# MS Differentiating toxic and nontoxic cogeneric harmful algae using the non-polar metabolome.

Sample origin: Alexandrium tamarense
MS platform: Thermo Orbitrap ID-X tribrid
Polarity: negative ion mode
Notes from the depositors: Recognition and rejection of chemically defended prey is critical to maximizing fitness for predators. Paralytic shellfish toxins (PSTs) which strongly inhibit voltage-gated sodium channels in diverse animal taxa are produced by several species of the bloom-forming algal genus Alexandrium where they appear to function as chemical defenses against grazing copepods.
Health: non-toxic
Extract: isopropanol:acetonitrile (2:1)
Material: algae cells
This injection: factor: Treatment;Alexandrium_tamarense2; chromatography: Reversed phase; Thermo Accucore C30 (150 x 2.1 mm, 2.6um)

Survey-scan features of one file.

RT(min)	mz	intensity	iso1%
4.64	844.571	5.2e5	62
4.64	842.555	4.0e5	56
4.64	665.609	2.8e5	51
4.64	827.528	2.1e5	72
4.64	726.500	1.9e5	-
4.64	1044.600	1.7e5	-
4.64	869.631	1.7e5	61
4.65	824.553	1.1e6	47
4.65	759.521	1.1e6	49
4.65	901.566	2.4e5	60
4.65	873.498	2.3e5	66
4.66	644.493	1.1e6	42
4.66	703.496	6.0e5	43
4.66	749.492	3.1e5	64
4.66	943.651	2.2e5	78
4.66	977.652	1.9e5	73
4.66	1135.350	1.7e5	-
4.67	702.508	7.2e5	39
4.67	802.531	3.3e5	-
4.67	849.573	1.7e5	39
4.67	734.519	1.7e5	-
4.68	780.509	3.7e5	39
4.68	843.672	3.5e5	-
4.68	1242.016	2.7e5	-
4.68	1311.082	2.3e5	78
4.68	689.584	2.0e5	-
4.68	656.502	1.8e5	56
4.69	677.515	3.4e5	43
4.69	760.504	2.8e5	49
4.69	173.435	2.4e5	-
4.69	1158.965	2.3e5	88
4.69	839.641	1.8e5	-
4.70	751.693	8.5e5	50
4.70	674.517	7.6e5	42
4.70	1214.026	4.5e5	71
4.70	743.532	2.6e5	54
4.70	691.624	2.4e5	-
4.70	1170.002	1.7e5	86
4.70	1213.029	1.7e5	-
4.71	600.453	1.1e6	27
